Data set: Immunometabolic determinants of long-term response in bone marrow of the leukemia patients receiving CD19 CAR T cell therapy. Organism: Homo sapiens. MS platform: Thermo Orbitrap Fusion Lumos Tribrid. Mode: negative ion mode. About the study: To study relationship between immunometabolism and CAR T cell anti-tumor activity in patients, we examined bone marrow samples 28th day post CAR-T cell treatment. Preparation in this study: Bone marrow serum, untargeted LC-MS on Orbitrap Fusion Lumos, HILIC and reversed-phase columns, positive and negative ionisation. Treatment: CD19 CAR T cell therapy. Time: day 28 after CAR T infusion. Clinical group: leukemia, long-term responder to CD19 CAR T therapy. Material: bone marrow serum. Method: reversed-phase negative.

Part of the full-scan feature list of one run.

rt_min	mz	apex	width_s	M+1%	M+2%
5.92	121.0444	3.1e5	6	-	-
5.92	259.1299	2.1e5	2	-	-
5.93	336.1204	2.9e5	2	-	-
5.93	121.0295	2.4e5	245	-	-
5.93	318.1098	2.0e5	3	-	-
5.95	157.0507	4.6e5	3	-	-
5.96	411.1277	2.3e5	2	-	-
5.96	181.0507	1.1e6	3	9	-
5.96	121.0295	7.5e5	2	9	-
5.96	227.1039	3.1e5	2	-	-
5.96	246.9919	2.4e5	3	-	-
5.97	129.0557	2.9e5	89	-	-
5.97	209.0678	2.1e5	2	-	-
5.98	334.9115	2.7e5	49	-	-
6.00	297.0665	3.0e5	2	-	-
6.02	307.0066	2.8e5	2	-	-
6.02	281.1118	2.1e5	2	-	-
6.03	369.0828	3.3e5	3	-	-
6.04	166.1325	9.7e5	3	8	-
6.04	124.1219	1.6e5	3	-	-
6.05	114.9516	6.7e5	56	-	-
6.06	190.0544	4.9e5	3	-	-
6.06	158.0823	4.1e5	3	-	-
6.09	270.0078	2.6e5	3	-	-
6.14	203.9971	5.5e5	3	7	-
6.14	142.0663	2.2e5	2	-	-
6.15	293.1145	6.8e5	2	13	-
6.15	138.0561	3.6e5	3	-	-
6.18	162.8392	4.5e5	85	-	-
6.24	285.9085	1.8e5	94	-	-
6.27	217.8656	2.5e5	75	-	-
6.27	170.8333	2.3e5	37	-	-
6.28	229.8743	3.0e5	86	-	-
6.28	265.8509	2.5e5	22	-	-
6.31	601.7773	7.5e5	3	62	-
6.33	341.0878	5.9e5	3	-	-
6.33	673.8039	3.2e5	2	69	-
6.33	261.1244	2.8e5	2	-	-
6.34	766.8357	6.1e5	2	71	-
6.35	165.0194	7.4e5	10	7	-
6.36	171.0122	1.2e6	3	9	-
6.36	159.0663	5.1e5	17	-	-
6.36	188.0929	4.2e5	2	-	-
6.36	1009.9920	4.1e5	2	96	-
6.37	363.1200	4.3e5	2	-	-
6.37	332.1254	1.7e5	2	-	-
6.38	187.0144	3.2e5	4	-	-
6.39	319.9838	7.5e5	3	9	-
6.39	281.1006	7.0e5	3	13	-
6.39	259.0135	4.6e5	4	12	8
6.39	369.0827	4.4e5	2	-	-
6.39	309.9551	2.3e5	3	-	-
6.39	274.9859	2.1e5	4	-	-
6.39	265.0306	2.0e5	4	-	-
6.39	299.9263	1.9e5	3	-	-
6.39	349.9086	1.7e5	3	-	-
6.40	197.8080	8.2e5	4	-	-
6.40	195.8110	6.8e5	3	-	-
6.40	206.9727	6.7e5	188	-	-
6.40	160.8421	4.7e5	85	-	-
6.40	225.8974	4.6e5	91	-	-
6.40	178.9779	4.1e5	313	-	-
6.40	215.8685	3.8e5	84	-	-
6.40	205.8397	3.8e5	44	-	-
6.40	207.8367	3.8e5	35	-	-
6.40	199.8050	3.7e5	4	-	-
6.40	256.9552	3.7e5	51	-	-
6.40	289.8974	3.2e5	3	-	-
6.40	291.8944	2.9e5	2	-	-
6.40	176.9980	2.6e5	55	-	-
6.40	742.3078	2.6e5	2	83	-
6.40	125.8732	2.2e5	74	-	-
6.40	424.0944	1.9e5	3	-	-
6.40	257.9837	1.9e5	3	-	-
6.40	267.8479	1.6e5	82	-	-
6.43	331.0914	8.6e5	3	-	-
6.43	145.0619	7.4e5	3	-	-
6.43	300.0185	4.2e5	3	-	-
6.43	131.0713	3.8e5	3	-	-
6.43	417.0424	2.9e5	3	-	-
6.43	371.0366	2.3e5	3	-	-
6.43	363.0288	1.8e5	3	-	-
6.43	321.0625	1.7e5	3	-	-
6.43	362.0208	1.7e5	3	-	-
6.44	276.0006	2.1e5	3	-	-
6.44	895.9410	1.8e5	2	78	-
6.45	974.9679	3.6e5	2	124	-
6.45	414.0505	2.8e5	2	-	-
6.48	261.0074	6.0e5	3	-	-
6.49	747.3692	3.1e5	2	42	-
6.50	806.8192	6.3e5	3	84	-
6.51	781.8394	2.7e5	2	73	-
6.52	849.8873	1.8e5	2	78	-
6.54	230.9970	2.6e5	3	-	-
6.54	782.2911	2.3e5	3	95	-
6.54	218.9969	4.5e5	5	8	-
6.54	981.9430	2.6e5	3	85	-
6.57	757.8307	8.3e5	2	72	-
6.58	376.1515	3.4e5	3	-	-
6.58	896.9175	2.4e5	2	81	-
6.59	273.0074	1.2e6	3	12	-
6.59	744.3398	2.8e5	2	82	-
6.60	555.1940	1.0e6	2	54	-
6.60	575.1672	7.4e5	2	59	-
6.60	215.0924	5.1e5	14	-	-
6.60	1111.3954	3.9e5	3	47	-
6.60	563.1770	1.8e5	3	-	-
6.60	194.0459	1.8e5	2	-	-
6.61	319.9838	8.0e5	4	11	-
6.61	187.0144	3.8e5	4	-	-
6.61	570.6593	2.7e5	3	85	-
6.61	236.9884	2.5e5	4	-	-
6.61	274.9859	2.3e5	4	-	-
6.61	273.9781	2.3e5	4	-	-
6.61	265.0307	2.3e5	4	-	-
6.61	566.1852	2.3e5	3	61	-
6.61	404.0415	1.9e5	3	-	-
6.61	349.0883	1.6e5	3	-	-
6.62	259.0135	5.4e5	4	11	6
6.62	367.0514	2.3e5	3	-	-
6.62	349.9086	2.3e5	3	-	-
6.62	299.9262	1.9e5	3	-	-
6.62	343.0712	1.8e5	3	-	-
6.62	309.9551	1.8e5	4	-	-
6.63	255.8222	5.8e5	78	-	-
6.63	241.1194	2.8e5	3	-	-
6.63	259.8161	2.0e5	43	-	-
6.64	364.0473	3.5e5	3	-	-
6.65	446.9942	5.4e5	3	21	-
6.65	219.8455	5.3e5	85	-	-
6.65	221.8425	3.3e5	84	-	-
6.65	162.9825	2.4e5	82	-	-
6.65	176.0717	1.7e5	2	-	-
6.65	296.9800	1.7e5	4	-	-
6.66	279.9896	6.5e5	4	-	-
6.66	365.9404	2.6e5	4	22	-
6.66	269.9608	2.1e5	4	-	-
6.67	379.1275	2.7e5	2	-	-
6.68	401.1820	1.9e5	3	-	-
6.69	688.7857	1.0e6	2	63	-
6.69	595.7536	7.6e5	2	66	-
6.69	158.0823	1.6e5	3	-	-
6.70	186.1136	5.6e5	2	-	-
6.70	1048.4599	3.8e5	2	43	-
6.71	523.7262	4.8e5	2	49	-
6.71	552.2370	3.3e5	2	62	-
6.73	209.0455	5.5e5	3	-	-
6.73	280.9929	4.1e5	3	-	-
6.73	282.9912	4.0e5	3	-	-
6.74	664.2579	4.1e5	3	72	-
6.75	862.3952	3.9e5	2	-	-
6.75	243.1351	2.1e5	2	-	-
6.77	919.4171	7.7e5	3	46	11
6.77	188.9981	3.3e5	57	-	-
6.77	230.9969	2.8e5	3	-	-
6.77	255.0640	1.7e5	3	-	-
6.78	216.0335	2.4e5	3	-	-
6.78	1194.5738	2.1e5	2	116	-
6.79	275.1036	4.0e5	3	-	-
6.79	831.9221	2.2e5	2	91	-
6.80	239.9031	5.2e5	94	-	-
6.80	456.2009	2.7e5	4	-	-
6.81	257.8192	5.8e5	79	-	-
6.82	172.0980	2.6e5	3	-	-
6.85	653.2670	4.2e5	3	69	-
6.85	283.0821	4.2e5	3	-	-
6.85	517.2055	3.8e5	2	-	-
6.85	146.9612	2.2e5	44	-	-
6.85	195.0640	2.1e5	3	-	-
6.88	759.3687	2.5e5	2	39	-
6.88	193.0700	1.9e5	2	-	-
6.89	728.7685	9.1e5	3	61	-
6.93	202.1084	5.2e5	3	12	-
6.94	233.0432	7.2e5	3	-	-
6.94	121.0659	6.2e5	3	-	-
6.94	439.1612	3.3e5	3	-	-
6.94	119.0502	3.2e5	3	-	-
6.94	355.9836	2.5e5	3	-	-
6.94	187.0379	2.3e5	3	-	-
6.94	318.9940	2.1e5	2	-	-
6.94	381.0762	1.9e5	3	-	-
6.94	445.1540	1.0e6	3	21	-
6.95	212.0022	1.1e6	4	8	-
6.96	369.0826	5.8e5	2	18	-
6.96	233.9308	2.2e5	178	-	-
6.96	242.9435	2.0e5	43	-	-
6.96	200.0387	1.9e5	3	-	-
6.97	599.2518	4.1e5	3	39	-
6.97	523.2186	2.1e5	3	-	-
6.97	477.1769	1.6e5	3	-	-
6.98	144.0125	3.3e5	3	-	-
6.99	690.7708	2.0e5	2	75	-
7.00	207.0856	4.7e5	2	-	-
7.00	206.0822	4.0e5	2	-	-
7.01	145.9309	7.6e5	419	-	-
7.01	273.0979	2.1e5	19	-	-
7.02	317.1144	9.5e5	2	-	-
7.02	273.1244	3.2e5	2	-	-
7.02	583.2567	2.1e5	2	-	-
7.03	217.1081	4.7e5	4	-	-
